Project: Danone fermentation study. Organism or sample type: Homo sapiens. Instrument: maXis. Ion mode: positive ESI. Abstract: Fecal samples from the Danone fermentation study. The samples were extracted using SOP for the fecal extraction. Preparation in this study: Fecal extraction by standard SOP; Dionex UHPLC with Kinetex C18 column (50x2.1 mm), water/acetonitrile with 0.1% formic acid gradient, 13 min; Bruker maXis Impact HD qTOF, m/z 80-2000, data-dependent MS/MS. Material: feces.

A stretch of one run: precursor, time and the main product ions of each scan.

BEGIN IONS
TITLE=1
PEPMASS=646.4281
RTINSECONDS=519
87.0444 5
99.0824 3
101.0979 3
135.0043 3
210.1311 2
226.9441 3
235.1613 4
239.1270 2
242.8457 3
264.1759 3
302.1806 2
337.1049 12
339.0815 2
413.2495 2
428.2629 3
530.8802 2
565.6924 3
579.3745 3
623.9118 2
643.9515 8
644.4581 10
646.4311 100
END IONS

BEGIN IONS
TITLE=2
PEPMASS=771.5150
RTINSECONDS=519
101.0973 13
175.1367 9
184.8903 13
200.9544 7
226.9512 31
337.1026 7
337.8708 5
362.9201 10
430.9172 12
498.9073 8
680.4757 6
719.9939 8
744.8462 38
745.1780 31
745.5145 51
745.8549 11
746.1719 9
746.5224 7
748.5164 8
769.0371 7
769.5481 6
771.5193 100
END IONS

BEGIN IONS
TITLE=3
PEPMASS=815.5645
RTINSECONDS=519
117.0942 6
157.1227 4
226.9519 14
302.2086 4
337.1077 4
389.2526 4
438.3011 6
467.3148 5
503.3200 4
525.3621 4
563.3716 4
583.4008 4
697.9616 4
728.9838 4
737.5093 5
785.5452 3
786.5461 15
787.0466 6
791.5313 4
813.0832 7
813.5914 6
815.5647 100
END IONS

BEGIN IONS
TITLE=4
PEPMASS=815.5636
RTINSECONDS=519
90.9793 3
216.9222 6
226.9544 6
233.1734 4
242.8532 3
267.1853 4
306.8713 3
371.2488 4
389.2520 4
430.9362 4
467.8083 5
554.8788 3
670.4545 5
728.4957 4
751.5269 3
786.5371 6
795.5538 4
812.5617 3
813.0754 7
813.1275 3
813.5893 7
815.5640 100
END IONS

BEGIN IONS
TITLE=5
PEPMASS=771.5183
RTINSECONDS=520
117.0919 9
158.9632 13
184.8896 8
226.9546 25
233.1781 6
387.2339 6
430.9247 6
434.8865 5
498.9063 14
563.3773 5
621.4224 9
676.7926 5
744.8377 18
745.1779 40
745.5154 53
745.8563 19
746.1918 17
746.5214 12
749.5143 10
769.0455 6
769.5474 6
771.5187 100
END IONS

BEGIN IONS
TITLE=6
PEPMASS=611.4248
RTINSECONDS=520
107.9664 15
163.0021 10
173.1520 12
184.8869 9
190.9034 10
200.9549 9
208.9531 8
226.9487 10
242.9454 10
250.1075 8
258.8166 8
266.9182 10
336.9408 11
337.1052 9
343.0079 8
474.9450 10
589.3940 9
608.9557 15
609.2916 9
609.3461 17
609.4218 30
611.4165 100
END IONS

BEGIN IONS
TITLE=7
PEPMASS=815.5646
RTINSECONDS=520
81.0302 2
117.0898 2
157.1211 2
184.8889 1
186.1203 2
226.9493 6
233.1736 2
302.2087 2
362.9313 1
363.9221 2
389.2519 1
421.9691 1
429.2847 1
554.8713 2
621.4003 1
648.0050 1
727.4929 3
786.0420 2
787.0442 2
813.0887 7
813.5853 9
815.5637 100
END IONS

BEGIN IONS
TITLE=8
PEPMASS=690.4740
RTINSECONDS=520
115.0733 5
157.1203 5
200.1093 6
216.9225 6
222.1477 6
226.9484 8
293.2176 7
331.2235 7
352.8018 7
365.1294 5
420.8850 6
556.7599 8
624.8708 5
626.7609 5
645.4366 5
656.4551 5
666.7856 5
669.4573 5
686.7883 5
687.4280 7
688.0001 5
690.4770 100
END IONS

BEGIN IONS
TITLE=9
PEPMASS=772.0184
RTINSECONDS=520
117.0920 5
200.9529 4
226.9502 28
298.9724 5
365.3501 5
371.2493 5
424.1980 5
430.9141 5
498.8938 8
563.3724 6
745.1800 33
745.5128 24
745.8447 20
748.5206 6
748.9880 5
749.0314 13
749.5180 6
768.0214 8
769.5361 11
770.0333 10
770.5128 29
772.0189 100
END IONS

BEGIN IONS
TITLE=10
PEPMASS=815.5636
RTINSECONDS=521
81.0314 1
115.0760 2
117.0959 2
175.1306 1
184.8873 1
216.9154 1
226.9492 3
302.2112 1
305.8713 1
351.2513 1
467.8112 1
515.8757 1
534.8599 1
676.8588 1
677.4523 1
679.4638 1
785.4407 1
805.0901 1
812.6061 1
813.0860 6
813.5820 7
815.5645 100
END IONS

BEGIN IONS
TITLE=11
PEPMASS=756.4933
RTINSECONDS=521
87.0444 10
226.9506 4
337.1026 26
338.1092 5
346.7984 2
437.2942 2
524.3272 2
622.9510 2
690.5991 3
704.9740 4
710.5079 3
727.4766 3
733.4868 5
733.9908 7
734.4938 4
753.5428 4
753.6382 3
754.0150 5
754.1891 6
754.5159 14
754.8535 8
756.4966 100
END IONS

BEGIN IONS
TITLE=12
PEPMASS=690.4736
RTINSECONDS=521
115.0762 2
175.1323 3
184.8898 3
206.1363 3
216.9279 3
226.9552 4
285.0047 3
307.2928 2
352.8080 4
352.8988 3
420.8880 4
430.9356 3
503.9410 3
556.7642 3
644.4733 2
669.9541 2
687.1573 4
687.4478 4
687.5025 2
688.4971 6
688.7632 3
690.4738 100
END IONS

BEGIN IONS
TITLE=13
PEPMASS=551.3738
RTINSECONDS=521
117.0778 4
133.0997 5
158.9698 6
160.9488 4
168.0797 6
169.0513 7
175.1320 7
179.1292 5
226.9454 6
282.2754 4
283.1381 4
284.2940 4
287.0180 4
298.2998 4
316.8409 4
389.2486 8
406.1538 5
487.3246 5
531.3325 5
532.3251 5
549.7521 5
551.3703 100
END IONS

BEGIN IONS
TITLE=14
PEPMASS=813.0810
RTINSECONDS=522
81.0311 22
117.0904 53
158.9608 21
175.1283 36
215.1530 29
226.9520 44
244.1692 37
302.2160 23
306.2080 22
313.1964 26
362.9217 44
430.9135 26
619.4145 27
620.3988 21
679.4540 24
728.4958 21
742.3155 27
783.0018 21
804.5713 26
805.0768 31
809.5464 24
813.0929 100
END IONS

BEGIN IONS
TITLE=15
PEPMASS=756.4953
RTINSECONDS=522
87.0448 8
117.0930 1
175.1328 2
184.8877 2
229.1475 2
313.1920 1
337.1064 12
338.1109 2
438.7801 1
441.3131 1
690.5927 2
727.4758 2
733.4886 4
733.9977 6
734.4965 3
753.2430 2
754.0218 13
754.1696 4
754.5139 20
754.6251 1
754.8542 3
756.4954 100
END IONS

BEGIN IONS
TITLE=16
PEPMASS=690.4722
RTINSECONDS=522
87.0435 3
115.1118 2
117.0849 2
158.9674 3
206.1421 2
216.9211 3
226.9519 6
255.9081 2
274.2366 2
279.2217 2
293.6761 2
322.2236 2
339.1795 2
351.2414 2
352.8000 3
430.9058 2
435.2831 2
686.7996 2
688.3539 2
688.4980 4
688.7678 2
690.4723 100
END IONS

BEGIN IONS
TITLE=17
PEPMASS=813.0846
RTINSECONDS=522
99.0810 31
117.0889 42
157.1021 41
158.9636 48
175.1345 38
186.1231 29
226.9513 87
233.1651 33
244.1640 27
255.1581 36
271.1570 28
273.1831 45
337.1018 27
487.3272 28
563.3768 27
679.4652 28
727.9885 28
745.5182 30
795.5471 26
804.5655 34
805.0702 34
813.0864 100
END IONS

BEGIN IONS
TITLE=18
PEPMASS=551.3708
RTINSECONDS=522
155.0730 4
226.9458 3
247.8326 3
261.1156 3
298.3476 5
299.3535 5
365.1226 3
366.1438 4
373.2767 2
382.0174 2
414.7646 2
453.8465 2
467.4758 4
480.3533 3
481.7626 3
483.0009 3
483.2788 3
486.9812 2
517.2897 3
517.6102 3
551.3724 100
END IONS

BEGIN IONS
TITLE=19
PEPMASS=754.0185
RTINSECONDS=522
87.0449 74
99.0821 12
101.0977 17
117.0904 25
175.1312 18
226.9491 27
241.1064 15
337.1082 55
410.7615 20
417.2484 13
457.2672 13
704.9781 14
710.9974 13
733.4974 63
733.9926 33
734.4973 14
738.8838 11
749.9551 14
750.0121 30
751.5178 38
752.0219 12
754.0239 100
END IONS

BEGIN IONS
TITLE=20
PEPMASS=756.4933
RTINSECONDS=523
87.0451 4
90.9779 1
186.1250 1
200.1199 1
203.1267 1
226.9501 3
261.1700 1
337.1028 8
338.1061 3
582.4001 1
683.4543 1
690.4680 1
704.4652 1
733.4951 6
733.9853 3
734.4882 1
753.2161 2
754.0170 16
754.1830 3
754.5141 11
754.8539 5
756.4954 100
END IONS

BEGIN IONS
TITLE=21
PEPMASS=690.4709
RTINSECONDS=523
90.9726 2
99.0811 3
157.1216 4
158.9630 4
175.1387 2
184.8923 4
206.1345 2
216.9193 2
218.9269 3
226.9501 4
235.1604 3
293.1963 3
337.1091 2
368.7977 2
387.2288 2
488.7911 3
686.4927 3
687.4827 2
687.5280 3
687.9991 5
688.4873 8
690.4734 100
END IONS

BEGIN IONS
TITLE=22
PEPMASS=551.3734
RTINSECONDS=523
81.0316 5
90.9804 3
114.9827 5
161.0217 4
184.8896 4
193.0804 3
199.0978 3
245.1050 3
283.1565 5
290.9507 4
313.1840 5
329.0241 4
353.9111 3
411.0053 4
445.2698 4
459.7299 3
496.2313 4
537.7468 3
551.3715 100
END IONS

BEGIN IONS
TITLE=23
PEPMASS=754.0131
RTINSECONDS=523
81.0317 17
87.0433 75
139.0734 10
200.1042 11
337.1029 42
338.1161 14
362.9261 9
473.2711 12
505.8792 9
516.3185 10
681.4509 12
704.9856 11
710.4957 8
733.4069 13
733.4855 69
734.0021 32
734.4976 20
750.1564 9
750.4972 13
751.5419 13
752.4135 12
754.0150 100
END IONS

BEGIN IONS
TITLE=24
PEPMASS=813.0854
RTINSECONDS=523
117.0921 17
121.8332 14
158.9617 16
175.1345 28
226.9505 30
233.1826 11
271.1428 14
273.1823 23
331.2148 15
409.2684 21
430.2820 18
445.2820 14
447.2933 20
505.3327 18
506.3427 13
575.3049 14
621.4200 24
680.4507 12
690.4663 12
808.9995 12
810.5648 16
813.0845 100
END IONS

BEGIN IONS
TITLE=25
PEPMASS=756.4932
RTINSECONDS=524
87.0440 4
200.1155 1
203.1321 1
229.1449 1
258.1620 1
337.1039 4
342.2144 1
417.2547 1
525.3517 1
690.6257 1
704.4637 2
704.9822 1
710.4919 1
727.4803 1
733.4859 4
733.9917 3
754.0219 10
754.1901 3
754.5176 15
754.8469 1
754.8865 1
756.4933 100
END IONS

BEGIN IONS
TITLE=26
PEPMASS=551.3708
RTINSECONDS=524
101.0924 3
158.9588 3
209.1410 4
215.1432 4
216.9268 5
229.1416 3
258.9209 3
306.1704 3
322.2065 3
329.1898 3
337.0989 6
338.0932 3
399.3010 3
413.2416 3
423.4435 4
447.2937 4
486.8121 3
496.3431 3
539.5790 3
545.3764 3
548.6104 3
551.3687 100
END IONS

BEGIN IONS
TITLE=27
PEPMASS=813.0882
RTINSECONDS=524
117.0883 22
158.9660 20
175.1331 26
226.9551 20
233.1757 26
244.1647 16
255.1654 15
302.2262 13
331.2040 14
371.2277 19
389.2458 34
561.3628 16
611.8937 13
620.4078 13
621.4212 25
670.4537 13
679.4697 19
737.4888 19
772.9371 12
795.5394 19
808.4341 14
813.0900 100
END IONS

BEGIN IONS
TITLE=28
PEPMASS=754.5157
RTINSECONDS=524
87.0438 70
101.0895 18
139.0756 14
157.1194 14
158.9637 20
226.9528 16
258.1587 26
300.8732 14
319.2061 21
337.1055 65
338.1132 21
704.4691 17
710.9838 14
733.4834 61
733.9898 67
734.5054 25
734.9915 17
751.5294 22
752.4968 23
752.5648 15
752.7671 18
754.5096 100
END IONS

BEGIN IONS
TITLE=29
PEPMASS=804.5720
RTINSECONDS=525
87.0428 17
117.0902 100
158.9626 28
175.1306 54
186.1211 47
215.1470 28
226.9530 28
235.1572 26
244.1686 41
273.1877 36
302.2082 57
362.9308 25
430.9095 23
447.2918 34
505.3350 22
563.3843 22
679.4677 22
744.8491 29
745.1826 18
745.5048 20
801.5390 20
802.5140 20
END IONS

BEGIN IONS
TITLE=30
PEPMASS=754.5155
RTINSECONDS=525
87.0435 74
117.0860 12
157.1186 8
175.1316 9
198.1201 10
200.1238 10
226.9523 12
284.8346 8
337.1046 47
338.1060 16
437.1892 12
437.2899 11
704.4824 10
720.0158 10
733.5026 42
733.9937 49
734.5078 21
735.0230 10
737.5040 14
751.5095 11
752.0345 9
754.5190 100
END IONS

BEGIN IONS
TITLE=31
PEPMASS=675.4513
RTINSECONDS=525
99.0782 4
189.1189 4
200.9543 14
206.1416 4
226.9563 9
337.1021 27
338.0986 5
352.7967 9
357.2697 4
365.1379 22
366.1453 5
404.9462 5
473.9784 4
554.3665 5
630.6490 4
640.8960 5
652.9381 9
672.8959 11
672.9754 10
673.3944 6
673.4769 11
675.4510 100
END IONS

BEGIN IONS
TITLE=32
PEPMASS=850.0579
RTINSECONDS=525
90.9742 7
178.0816 9
184.8909 20
200.9526 8
226.9479 12
320.8527 7
326.8860 8
619.4017 7
685.6290 8
686.6868 7
777.5505 7
805.5319 12
808.0095 7
815.0499 7
815.4646 10
815.5605 92
816.0638 100
816.5621 46
817.0547 25
817.5633 8
823.2320 13
823.5915 9
END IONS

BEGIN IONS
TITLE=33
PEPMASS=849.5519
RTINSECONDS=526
226.9490 14
242.8464 6
243.9609 5
282.2838 4
343.2269 4
684.6495 5
685.6921 6
758.8541 5
770.5203 4
779.5612 4
805.5174 5
812.5312 5
814.5414 7
815.5627 100
815.9706 5
816.0667 82
816.5672 41
817.0601 10
817.5814 7
822.8743 7
845.5024 5
847.5783 5
END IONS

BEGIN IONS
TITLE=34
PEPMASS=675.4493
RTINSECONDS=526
99.0801 4
157.1246 3
184.8948 3
206.1372 3
226.9564 4
252.8743 2
302.2095 3
337.1058 9
337.8545 2
338.1053 2
365.1385 17
366.1407 3
472.9000 2
538.7057 2
551.0501 2
640.9200 2
641.4305 2
652.4506 2
672.4752 3
672.9706 9
673.4769 9
675.4521 100
END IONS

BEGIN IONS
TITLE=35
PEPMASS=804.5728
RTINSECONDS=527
115.0745 30
117.0892 67
175.1337 71
176.1379 26
186.1225 39
215.1429 29
226.9520 52
233.1730 29
244.1646 52
273.1845 67
302.2093 38
505.3256 33
563.3690 29
621.4182 31
679.4568 39
737.5154 30
745.1851 34
745.5212 33
800.5323 40
801.0385 100
801.5558 52
802.0295 31
END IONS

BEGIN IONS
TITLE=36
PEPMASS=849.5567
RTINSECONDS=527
135.0051 6
184.8898 5
226.9529 12
252.8719 5
284.8054 7
320.8725 5
322.7051 6
384.3920 5
430.9063 6
684.6460 7
806.5338 5
814.5328 6
815.0424 7
815.5596 100
816.0618 68
816.5720 46
817.0698 13
822.9095 7
823.2419 11
845.5812 14
846.0626 5
847.9095 7
END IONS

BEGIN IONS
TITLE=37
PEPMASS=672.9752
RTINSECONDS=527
87.0448 12
99.0820 18
156.9760 14
158.9639 28
177.1210 30
200.9505 16
293.2024 29
313.2046 13
337.0994 15
337.9604 12
344.8725 12
366.9622 13
588.1358 13
631.3917 12
640.4164 19
669.4318 96
669.8539 12
669.9354 100
670.4523 45
670.8044 12
670.9349 18
672.9713 27
END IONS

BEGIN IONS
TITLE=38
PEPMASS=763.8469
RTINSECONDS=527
81.0334 14
101.0787 14
184.8876 16
216.9203 18
226.9500 31
273.1739 12
284.8163 13
337.1032 14
558.8596 12
698.4695 12
719.7784 12
727.9808 23
744.8494 77
745.1788 100
745.3309 12
745.5012 22
761.5132 12
761.8054 13
761.8733 27
762.1824 14
762.2938 14
763.8520 99
END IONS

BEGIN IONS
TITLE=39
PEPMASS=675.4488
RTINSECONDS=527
81.0311 2
157.1261 3
158.9616 3
200.9470 2
206.1419 4
215.1660 2
226.9496 6
239.2351 2
264.1790 2
265.8814 2
282.1991 2
336.9261 3
337.1042 7
365.1369 7
404.9143 2
527.3732 2
631.4068 2
652.4584 3
652.9493 2
672.9658 7
673.4840 9
675.4512 100
END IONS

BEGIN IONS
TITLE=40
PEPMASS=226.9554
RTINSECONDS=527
90.9765 100
91.9791 7
130.0829 6
144.0775 5
158.9632 34
184.1053 7
184.2034 5
END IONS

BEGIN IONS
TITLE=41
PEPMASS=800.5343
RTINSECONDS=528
117.0911 12
175.1356 16
184.8896 14
215.1470 13
226.9522 20
233.1742 13
252.8751 11
302.2110 13
313.2008 11
329.1951 11
331.2160 11
331.7305 13
430.9084 11
563.3837 14
622.4284 13
744.8561 19
745.1774 15
777.5363 21
778.0393 10
797.5419 18
798.0569 10
800.5333 100
END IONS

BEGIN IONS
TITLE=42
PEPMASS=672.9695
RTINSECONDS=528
157.1238 39
184.8861 19
191.9388 22
200.9530 30
216.9220 34
226.9482 43
355.6797 19
402.9302 21
430.9363 23
612.3691 18
617.4395 20
640.9016 25
652.1002 18
652.4302 26
652.9361 33
653.4563 20
669.4312 71
669.9311 90
670.4373 100
670.9306 37
671.2986 23
672.9730 28
END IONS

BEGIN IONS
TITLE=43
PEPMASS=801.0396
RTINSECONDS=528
101.0954 8
115.0732 10
117.0889 9
175.1312 20
186.1245 21
215.1482 30
226.9531 28
244.1678 14
273.1901 11
302.2093 8
331.2339 16
362.9236 11
498.9055 10
621.4149 9
744.8511 29
745.5114 9
749.0214 8
777.5315 12
778.0273 11
778.5361 12
799.5259 32
801.0392 100
END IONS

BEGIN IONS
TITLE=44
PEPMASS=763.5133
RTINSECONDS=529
158.9639 36
184.8898 16
226.9509 19
258.1531 12
310.8369 20
337.1022 13
352.8028 15
362.9272 26
389.8369 12
427.8070 17
498.9167 15
624.8263 21
675.4540 13
727.4657 17
744.8493 64
745.1766 48
745.5060 30
745.8434 13
760.5399 15
761.5686 18
761.8605 29
763.5165 100
END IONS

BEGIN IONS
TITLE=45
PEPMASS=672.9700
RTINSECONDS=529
184.8862 12
200.9520 18
206.1390 21
206.1712 14
226.9466 15
249.0733 14
264.1819 16
284.8154 16
293.7095 21
388.8578 12
514.7123 12
515.3373 12
640.4140 19
652.4508 16
667.5522 13
669.4340 69
669.8093 14
669.9346 100
670.4464 70
670.9478 46
671.2533 14
672.9731 41
END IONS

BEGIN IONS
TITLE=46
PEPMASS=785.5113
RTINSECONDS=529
87.0391 5
226.9524 11
229.1567 5
244.1668 5
365.1339 8
378.8274 5
404.9263 5
534.3260 5
631.4026 5
734.4957 5
734.9941 5
756.9916 9
762.5073 10
763.0221 9
763.5068 7
763.8684 6
764.1951 18
764.5352 14
782.0915 5
783.0270 7
783.5414 12
785.5192 100
END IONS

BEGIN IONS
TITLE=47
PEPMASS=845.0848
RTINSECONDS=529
87.0459 9
226.9530 24
365.1328 25
366.1436 14
782.7570 10
815.0535 17
815.5569 28
816.0697 28
816.5612 24
822.2285 17
822.5680 11
822.8986 18
831.8018 10
840.8955 11
841.2429 34
841.5823 43
841.9126 26
842.1026 10
842.2597 18
842.5875 22
843.5524 43
845.0848 100
END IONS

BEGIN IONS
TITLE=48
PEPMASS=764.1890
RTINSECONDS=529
87.0464 6
99.0829 6
101.1026 7
158.9638 12
184.8908 12
218.9212 9
226.9520 31
445.2673 8
498.9035 7
727.4576 12
727.9840 7
728.4935 9
744.8419 30
745.1830 47
745.5103 36
745.8380 7
761.5950 10
761.8659 13
762.1990 11
762.5269 16
762.5897 8
764.1931 100
END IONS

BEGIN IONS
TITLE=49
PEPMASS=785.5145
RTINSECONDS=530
87.0443 3
158.9637 2
184.8865 2
216.9236 3
226.9520 6
244.1680 2
253.8790 2
514.7863 2
736.4407 2
756.4852 2
762.5084 5
763.0043 3
763.5075 5
763.8563 2
764.1716 2
764.5153 4
764.8544 4
765.2054 2
781.5328 2
783.0396 15
783.5379 9
785.5154 100
END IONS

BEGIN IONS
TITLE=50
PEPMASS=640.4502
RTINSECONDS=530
90.9746 7
158.9653 4
200.9503 8
237.0723 4
259.1146 5
263.2559 6
311.2180 5
325.1956 5
337.1049 6
352.9737 5
362.9405 5
389.8319 4
467.3806 4
525.7854 5
608.4031 7
617.4366 5
622.6255 5
636.5995 5
636.9277 12
637.9564 9
638.7439 5
640.4495 100
END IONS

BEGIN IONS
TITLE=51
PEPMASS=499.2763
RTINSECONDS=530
90.9772 24
158.9657 49
184.8878 26
198.9543 6
226.7536 6
226.9170 8
226.9499 100
252.8831 5
285.8152 5
297.2903 6
302.8230 5
362.9254 26
365.1316 12
372.8990 5
383.3288 5
388.8542 7
399.2195 5
456.8330 5
496.3179 10
496.8382 5
497.3767 7
499.2749 35
END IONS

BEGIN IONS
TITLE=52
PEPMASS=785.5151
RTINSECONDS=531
87.0436 3
158.9620 1
203.1301 1
226.9451 4
229.1373 2
256.1250 1
354.7290 1
365.1407 1
756.9899 2
762.5355 2
763.0167 6
763.5237 3
763.8557 2
764.0234 2
764.1913 3
764.5331 2
764.8705 1
765.2306 1
783.0436 11
783.3338 1
783.5387 11
785.5146 100
END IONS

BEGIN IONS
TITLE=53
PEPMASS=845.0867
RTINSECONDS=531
158.9646 4
226.9543 4
273.1932 4
352.7901 3
407.3169 3
815.5587 3
816.0495 2
822.2214 4
822.5689 3
822.8979 5
823.2604 2
823.5657 3
834.1063 3
841.2358 4
841.2946 3
841.5769 15
841.9109 10
842.1091 4
842.2509 6
842.6136 4
843.5789 11
845.0870 100
END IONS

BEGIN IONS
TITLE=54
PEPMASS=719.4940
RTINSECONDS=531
81.0596 3
87.0440 4
119.0982 3
128.9588 3
184.8921 3
187.0736 3
200.1250 3
226.9484 7
235.1575 5
252.8779 3
268.1754 3
284.9106 3
389.2652 3
393.2425 3
437.2484 3
624.1417 3
693.1950 3
701.4957 3
716.4537 3
717.0211 7
717.5195 7
719.4953 100
END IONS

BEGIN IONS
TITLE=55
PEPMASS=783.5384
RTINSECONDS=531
87.0442 42
145.0876 19
226.9517 21
313.1981 17
341.1939 18
365.1357 15
422.2542 14
599.7004 14
675.6657 14
733.5048 19
762.5059 56
763.0201 43
763.5197 25
763.8664 13
764.1908 24
764.5251 15
764.8718 22
765.1990 14
779.5242 21
780.4549 21
781.5636 14
783.5428 100
END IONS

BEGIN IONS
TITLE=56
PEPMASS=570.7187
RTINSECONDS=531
90.9736 9
120.9885 6
159.9653 6
184.8867 14
186.1290 6
200.9574 12
226.9514 8
227.9505 6
230.9904 7
294.9032 5
299.3015 6
300.9675 5
337.1044 11
344.2843 7
365.2443 6
365.8987 5
454.9891 6
482.7656 6
551.3788 5
561.6497 6
568.3908 6
570.7214 100
END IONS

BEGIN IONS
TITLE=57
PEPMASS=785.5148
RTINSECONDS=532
87.0436 3
184.8883 1
200.1222 1
226.9481 1
229.1395 1
734.0048 1
740.0128 1
745.1828 1
756.4940 1
756.9917 1
762.5134 3
763.0119 3
763.5189 3
764.0296 2
764.1882 2
764.5264 3
764.8662 1
765.2091 1
782.8483 1
783.0402 11
783.5386 12
785.5150 100
END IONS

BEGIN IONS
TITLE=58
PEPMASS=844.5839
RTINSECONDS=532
81.0316 1
117.0916 3
226.9521 4
236.9944 1
294.9573 1
336.9301 1
621.4113 2
764.5178 1
814.5597 1
822.2319 2
823.2367 1
823.5784 2
840.9027 2
841.2259 4
841.5792 2
841.9895 1
842.1092 4
842.2554 2
842.5405 2
842.6038 4
843.0415 2
844.5808 100
END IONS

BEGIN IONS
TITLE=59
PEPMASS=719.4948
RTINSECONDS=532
95.0865 3
99.0812 4
145.9731 3
150.1306 2
157.1218 3
158.9654 4
177.0136 3
184.8897 8
190.9196 3
197.1096 2
226.9507 6
320.8605 2
351.2484 2
354.7719 2
387.2454 3
698.4766 8
707.8328 3
709.0196 2
716.0773 2
716.5169 2
717.5145 8
719.4955 100
END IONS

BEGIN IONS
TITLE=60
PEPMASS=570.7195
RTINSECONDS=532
81.0327 3
117.0899 3
133.9814 3
184.8859 3
226.9454 4
252.8735 3
253.1861 3
322.7015 3
331.7421 5
343.2109 3
346.7898 5
363.9275 3
436.9984 3
447.2703 3
455.3001 3
566.4637 3
567.5221 3
567.8709 5
568.2876 4
568.3663 7
568.5717 3
570.7175 100
END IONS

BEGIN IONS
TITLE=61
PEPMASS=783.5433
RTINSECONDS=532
87.0441 72
117.0908 19
200.1216 13
226.9524 32
357.1945 14
531.3184 14
733.4917 23
733.9872 14
739.5224 28
740.0128 13
762.5090 63
763.0118 77
763.5129 50
764.1825 18
764.5154 25
765.2024 14
765.5145 12
777.5504 16
779.5181 16
780.5499 23
781.5280 16
783.5386 100
END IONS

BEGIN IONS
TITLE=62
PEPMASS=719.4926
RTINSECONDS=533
137.1060 2
157.1233 3
174.9494 2
184.8911 2
206.1375 2
216.9235 2
217.1127 1
226.9527 3
235.1641 2
252.8807 2
264.1486 1
280.2160 2
322.2326 2
377.9549 1
446.8164 2
461.4013 1
603.4037 1
684.9125 1
712.4608 1
717.0244 8
717.5137 5
719.4929 100
END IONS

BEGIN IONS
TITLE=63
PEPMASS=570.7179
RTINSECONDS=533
99.0834 4
157.1045 4
175.1371 2
175.9529 3
184.8888 4
186.1278 3
226.9492 5
227.9599 4
244.1684 2
256.9724 2
261.1099 3
274.8907 2
336.9298 2
516.2961 2
526.4722 2
553.9584 3
567.4062 2
568.3032 2
568.5562 3
568.5847 2
570.7203 100
END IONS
